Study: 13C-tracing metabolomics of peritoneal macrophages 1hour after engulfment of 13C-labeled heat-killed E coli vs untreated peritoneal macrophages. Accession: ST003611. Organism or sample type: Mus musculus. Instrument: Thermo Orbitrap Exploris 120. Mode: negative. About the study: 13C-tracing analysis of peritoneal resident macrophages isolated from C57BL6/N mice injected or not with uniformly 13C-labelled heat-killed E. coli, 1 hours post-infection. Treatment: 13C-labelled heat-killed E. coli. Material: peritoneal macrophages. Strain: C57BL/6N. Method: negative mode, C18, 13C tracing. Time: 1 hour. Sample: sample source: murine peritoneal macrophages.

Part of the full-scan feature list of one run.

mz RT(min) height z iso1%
423.384 3.44 1.5e5 - -
407.266 3.44 1.4e5 - -
116.972 3.44 1.2e5 - -
536.406 3.44 1.1e5 - -
509.337 3.44 9.3e4 - -
251.069 3.44 9.0e4 - -
706.571 3.44 8.2e4 - -
79.957 3.45 2.6e5 - -
369.267 3.45 1.2e5 - -
459.361 3.46 9.0e4 - -
302.073 3.46 8.1e4 - -
183.066 3.46 9.5e4 - -
505.375 3.46 8.4e4 - -
337.143 3.46 8.0e4 - -
389.326 3.46 2.9e5 - -
295.264 3.46 2.5e5 - -
79.957 3.46 2.3e5 - -
257.176 3.46 1.3e5 - -
746.513 3.46 1.3e5 - -
314.328 3.46 1.2e5 - -
572.328 3.46 1.1e5 - -
791.563 3.46 1.0e5 - -
411.234 3.46 8.7e4 - -
241.574 3.46 8.3e4 - -
704.569 3.47 7.3e5 - -
467.287 3.47 4.5e5 - -
134.897 3.47 1.6e5 - -
136.863 3.47 1.2e5 - -
196.843 3.47 1.2e5 - -
212.979 3.47 1.1e5 - -
235.137 3.47 1.1e5 - -
670.300 3.47 1.0e5 - -
817.579 3.47 9.9e4 - -
343.267 3.47 8.2e4 - -
114.020 3.47 8.1e4 - -
459.327 3.47 2.8e5 1 35
367.269 3.47 2.3e5 - -
213.186 3.47 9.3e4 - -
793.535 3.47 8.8e4 - -
443.260 3.47 8.6e4 - -
349.091 3.47 8.0e4 - -
160.937 3.48 2.8e5 - -
495.303 3.48 1.8e5 - -
130.957 3.48 1.5e5 - -
515.282 3.48 1.0e5 - -
738.541 3.48 1.0e5 - -
273.075 3.48 1.0e5 - -
761.515 3.48 9.5e4 - -
283.137 3.48 9.3e4 - -
703.599 3.48 1.0e5 - -
792.531 3.48 8.7e4 - -
569.329 3.49 5.9e5 - -
705.571 3.49 3.5e5 1 23
365.249 3.49 1.2e5 - -
185.155 3.49 9.0e4 - -
389.296 3.49 1.8e5 - -
558.402 3.49 1.1e5 - -
763.511 3.49 9.3e4 - -
730.540 3.49 8.3e4 - -
116.926 3.50 6.6e5 - -
389.292 3.50 2.6e5 - -
792.554 3.50 1.0e5 - -
766.517 3.50 8.9e4 - -
877.509 3.50 1.0e5 - -
116.936 3.50 8.5e4 - -
160.937 3.50 3.2e5 - -
656.459 3.50 2.0e5 - -
325.167 3.50 1.0e5 - -
681.553 3.50 8.9e4 - -
173.118 3.50 8.6e4 - -
654.461 3.51 3.4e5 - -
79.957 3.51 2.3e5 - -
523.378 3.51 1.4e5 - -
677.449 3.51 9.4e4 - -
379.244 3.51 8.6e4 - -
787.532 3.51 8.1e4 - -
538.388 3.51 1.4e5 - -
468.290 3.51 1.3e5 - -
293.080 3.51 1.3e5 - -
317.161 3.51 1.0e5 - -
112.052 3.51 8.9e4 - -
174.049 3.51 8.6e4 - -
235.112 3.51 8.5e4 - -
275.114 3.51 8.3e4 - -
160.911 3.51 8.0e4 - -
342.178 3.52 4.5e5 - -
369.301 3.52 1.6e5 - -
306.197 3.52 1.1e5 - -
198.840 3.52 9.4e4 - -
409.163 3.52 9.0e4 - -
135.042 3.52 8.9e4 - -
379.153 3.52 8.4e4 - -
183.012 3.52 8.3e4 - -
395.148 3.52 8.1e4 - -
239.060 3.53 1.2e5 - -
192.083 3.53 8.7e4 - -
136.863 3.53 1.4e5 - -
365.137 3.53 1.1e5 - -
345.168 3.53 1.1e5 - -
175.080 3.53 1.0e5 - -
739.512 3.53 9.8e4 - -
115.076 3.53 8.4e4 - -
367.269 3.54 2.6e5 - -
558.466 3.54 1.3e5 - -
365.249 3.54 1.2e5 - -
271.228 3.54 1.1e5 - -
509.386 3.54 1.0e5 - -
425.186 3.54 3.1e5 - -
136.893 3.54 1.5e5 - -
572.328 3.54 1.0e5 - -
215.129 3.54 1.0e5 - -
127.001 3.54 9.2e4 - -
420.152 3.54 9.2e4 - -
614.563 3.54 8.0e4 - -
445.239 3.55 2.2e5 - -
93.001 3.55 9.5e4 - -
309.111 3.55 8.5e4 - -
160.070 3.55 8.4e4 - -
288.778 3.55 4.9e5 - -
367.270 3.55 2.4e5 - -
746.513 3.55 1.2e5 - -
848.629 3.55 1.2e5 - -
753.639 3.55 1.2e5 - -
688.581 3.55 1.1e5 - -
351.122 3.55 1.1e5 - -
752.552 3.55 9.8e4 - -
680.549 3.56 4.5e5 - -
755.527 3.56 1.5e5 - -
313.239 3.56 1.1e5 - -
269.103 3.56 1.0e5 - -
509.337 3.56 1.0e5 - -
877.509 3.56 9.6e4 - -
864.572 3.56 9.2e4 - -
177.913 3.56 1.7e5 - -
369.268 3.56 1.2e5 - -
227.129 3.56 1.0e5 - -
265.143 3.56 7.9e4 - -
730.540 3.57 1.0e5 - -
261.098 3.57 1.0e5 - -
488.271 3.57 9.1e4 - -
417.322 3.57 1.2e5 - -
397.163 3.58 8.9e4 - -
160.038 3.58 1.1e5 - -
97.328 3.58 1.1e5 - -
739.512 3.58 9.4e4 - -
679.546 3.59 7.9e5 - -
87.009 3.59 6.0e5 - -
571.325 3.59 2.3e5 - -
536.406 3.59 1.4e5 - -
468.290 3.59 1.3e5 - -
306.197 3.59 1.2e5 - -
115.921 3.59 1.2e5 - -
187.134 3.59 9.2e4 - -
801.457 3.59 8.0e4 - -
776.559 3.59 1.4e5 - -
681.550 3.59 1.1e5 - -
128.960 3.59 8.1e4 - -
217.854 3.59 6.3e5 - -
633.459 3.59 1.5e5 - -
761.514 3.59 1.2e5 - -
369.267 3.59 1.2e5 - -
329.161 3.59 1.1e5 - -
115.950 3.59 8.6e4 - -
574.478 3.60 5.2e5 1 38
389.292 3.60 2.7e5 - -
525.201 3.60 1.7e5 - -
249.078 3.60 1.2e5 - -
780.569 3.60 1.1e5 - -
93.001 3.60 9.9e4 - -
103.004 3.60 9.2e4 - -
597.530 3.60 3.1e5 - -
214.859 3.60 2.8e5 - -
599.501 3.60 2.7e5 - -
132.923 3.60 1.5e5 - -
202.958 3.60 8.8e4 - -
290.776 3.61 2.0e5 - -
158.944 3.61 1.4e5 - -
582.511 3.61 1.0e5 - -
185.075 3.61 1.0e5 - -
677.449 3.61 8.9e4 - -
99.926 3.61 8.8e5 - -
703.599 3.61 1.8e5 - -
547.422 3.61 1.4e5 - -
97.328 3.61 1.0e5 - -
825.542 3.61 8.7e4 - -
134.897 3.62 2.1e5 - -
365.248 3.62 1.2e5 - -
641.572 3.62 1.1e5 - -
345.168 3.62 1.0e5 - -
848.453 3.62 9.5e4 - -
395.293 3.62 9.1e4 - -
159.942 3.62 5.0e5 - -
596.526 3.62 4.9e5 - -
573.485 3.62 4.3e5 - -
122.976 3.63 1.6e5 - -
276.058 3.63 1.2e5 - -
514.359 3.63 1.2e5 - -
255.197 3.63 1.2e5 - -
251.069 3.63 8.7e4 - -
70.816 3.63 2.2e5 - -
218.852 3.63 1.7e5 - -
100.926 3.63 1.5e5 - -
590.472 3.64 2.9e5 - -
669.299 3.64 2.6e5 1 57
821.779 3.64 1.2e5 - -
132.900 3.64 8.7e5 - -
160.937 3.64 7.3e5 - -
654.441 3.64 6.4e5 1 55
347.094 3.64 1.7e5 - -
128.010 3.64 1.3e5 - -
451.292 3.64 1.2e5 - -
744.527 3.64 1.0e5 - -
365.137 3.64 1.0e5 - -
112.999 3.64 9.7e4 - -
515.282 3.64 9.5e4 - -
325.142 3.64 8.8e4 - -
523.349 3.64 6.1e5 - -
277.051 3.64 6.0e5 - -
419.152 3.64 5.7e5 - -
383.190 3.64 5.5e5 - -
68.174 3.64 3.1e5 - -
71.014 3.64 2.4e5 - -
429.213 3.64 2.3e5 - -
401.141 3.64 2.2e5 - -
273.075 3.64 9.6e4 - -
201.957 3.65 5.4e5 - -
70.816 3.65 5.1e5 - -
153.869 3.65 4.1e5 - -
155.866 3.65 2.7e5 - -
589.518 3.65 2.6e5 - -
138.890 3.65 1.8e5 - -
820.777 3.65 1.8e5 - -
731.436 3.65 1.7e5 - -
155.071 3.65 1.7e5 - -
115.921 3.65 1.5e5 - -
174.934 3.65 1.5e5 - -
345.282 3.65 1.3e5 - -
329.270 3.65 8.3e5 1 25
351.252 3.65 1.5e5 - -
114.020 3.65 1.4e5 - -
758.660 3.66 6.7e5 1 25
759.509 3.66 2.8e5 - -
691.537 3.66 1.5e5 - -
420.153 3.66 1.5e5 - -
649.436 3.66 1.2e5 - -
71.067 3.66 1.0e5 - -
68.285 3.66 9.2e4 - -
231.051 3.66 9.2e4 - -
446.376 3.66 4.8e5 - -
120.032 3.66 3.9e5 - -
342.173 3.66 2.6e5 - -
421.148 3.66 2.4e5 - -
344.174 3.66 2.3e5 - -
524.352 3.66 2.0e5 - -
817.624 3.66 1.8e5 - -
276.054 3.66 1.5e5 - -
423.182 3.66 1.3e5 - -
345.029 3.66 1.2e5 - -
144.067 3.66 1.2e5 - -
589.469 3.67 7.3e5 - -
341.223 3.67 1.8e5 - -
346.993 3.67 1.7e5 - -
925.845 3.67 1.4e5 - -
279.101 3.67 1.2e5 - -
343.177 3.67 1.1e5 - -
229.067 3.67 1.2e5 - -
743.523 3.68 2.3e5 - -
209.095 3.68 1.5e5 - -
290.776 3.68 1.4e5 - -
97.066 3.68 9.7e5 - -
187.061 3.68 7.9e5 - -
100.934 3.68 3.8e5 - -
389.292 3.68 2.9e5 - -
762.507 3.68 2.4e5 - -
245.067 3.68 2.1e5 - -
99.045 3.68 1.6e5 - -
874.492 3.68 1.3e5 - -
343.213 3.68 9.5e4 - -
633.459 3.68 2.6e5 - -
301.093 3.68 1.9e5 - -
125.061 3.68 1.4e5 - -
329.288 3.69 9.1e5 - -
83.025 3.69 4.9e5 - -
213.077 3.69 4.4e5 - -
904.538 3.69 4.1e5 1 70
72.993 3.69 3.3e5 - -
287.114 3.69 3.0e5 - -
309.280 3.69 2.6e5 - -
271.119 3.69 2.5e5 - -
207.106 3.69 1.5e5 - -
765.527 3.69 1.4e5 - -
175.061 3.69 5.9e5 - -
227.093 3.69 4.6e5 - -
229.108 3.69 3.5e5 - -
259.082 3.69 3.3e5 - -
189.040 3.69 3.1e5 - -
725.533 3.69 2.7e5 - -
112.955 3.69 2.4e5 - -
210.044 3.69 2.4e5 - -
285.098 3.69 2.2e5 - -
161.100 3.69 2.0e5 - -
93.001 3.69 1.9e5 - -
183.066 3.69 1.7e5 - -
299.114 3.69 1.6e5 - -
273.171 3.69 1.5e5 - -
303.145 3.69 1.3e5 - -
848.476 3.69 1.2e5 - -
283.119 3.69 1.1e5 - -
273.098 3.70 6.8e5 - -
115.040 3.70 4.8e5 - -
127.040 3.70 4.8e5 - -
273.134 3.70 4.6e5 - -
257.103 3.70 4.5e5 - -
171.066 3.70 4.1e5 - -
121.030 3.70 3.9e5 - -
243.087 3.70 3.0e5 - -
241.108 3.70 3.0e5 - -
215.056 3.70 3.0e5 - -
194.049 3.70 2.9e5 - -
275.114 3.70 2.6e5 - -
133.051 3.70 2.6e5 - -
389.326 3.70 2.5e5 - -
199.061 3.70 2.4e5 - -
285.134 3.70 2.4e5 - -
185.046 3.70 2.4e5 - -
200.986 3.70 2.3e5 - -
257.140 3.70 2.3e5 - -
145.087 3.70 2.2e5 - -
303.109 3.70 2.2e5 - -
289.093 3.70 2.1e5 - -
127.076 3.70 2.0e5 - -
233.103 3.70 2.0e5 - -
116.035 3.70 1.9e5 - -
269.103 3.70 1.9e5 - -
317.161 3.70 1.9e5 - -
79.957 3.70 1.8e5 - -
756.555 3.70 1.7e5 - -
102.020 3.70 1.7e5 - -
201.040 3.70 1.7e5 - -
136.863 3.70 1.6e5 - -
333.156 3.70 1.6e5 - -
291.145 3.70 1.5e5 - -
829.973 3.70 1.5e5 - -
740.635 3.70 1.5e5 - -
83.050 3.70 1.5e5 - -
359.171 3.70 1.4e5 - -
347.135 3.70 1.4e5 - -
359.135 3.70 1.3e5 - -
132.030 3.70 1.3e5 - -
734.471 3.70 1.3e5 - -
315.109 3.70 1.3e5 - -
211.098 3.70 1.3e5 - -
766.516 3.70 1.2e5 - -
97.328 3.70 1.2e5 - -
387.202 3.70 1.1e5 - -
175.080 3.70 1.0e5 - -
742.540 3.70 9.6e5 1 48
231.087 3.70 9.1e5 - -
774.546 3.70 8.3e5 1 47
201.077 3.70 8.2e5 - -
245.103 3.70 7.4e5 - -
259.119 3.70 7.3e5 - -
726.545 3.70 7.2e5 1 53
165.019 3.70 6.3e5 - -
217.072 3.70 5.1e5 - -
714.508 3.70 5.1e5 1 53
166.994 3.70 5.1e5 - -
299.099 3.70 5.0e5 - -
723.610 3.70 4.6e5 - -
193.028 3.70 4.6e5 - -
143.071 3.70 4.5e5 - -
219.087 3.70 4.4e5 - -
203.056 3.70 4.3e5 - -
698.513 3.70 4.2e5 1 49
189.077 3.70 3.9e5 - -
764.523 3.70 3.8e5 - -
217.108 3.70 3.6e5 - -
243.124 3.70 3.4e5 - -
103.004 3.70 3.3e5 - -
819.496 3.70 3.2e5 1 54
134.865 3.70 3.1e5 - -
673.481 3.70 3.1e5 - -
229.072 3.70 3.0e5 - -
152.986 3.70 3.0e5 - -
876.506 3.70 2.9e5 1 56
594.376 3.70 2.9e5 - -
289.129 3.70 2.7e5 - -
261.098 3.70 2.6e5 - -
301.129 3.70 2.6e5 - -
863.565 3.70 2.4e5 1 77
315.145 3.70 2.4e5 - -
247.082 3.70 2.4e5 - -
672.498 3.70 2.3e5 - -
171.048 3.70 2.2e5 - -
317.088 3.70 2.1e5 - -
730.540 3.70 2.1e5 - -
231.124 3.70 2.0e5 - -
317.124 3.70 2.0e5 - -
746.514 3.70 2.0e5 1 76
329.161 3.70 1.9e5 - -
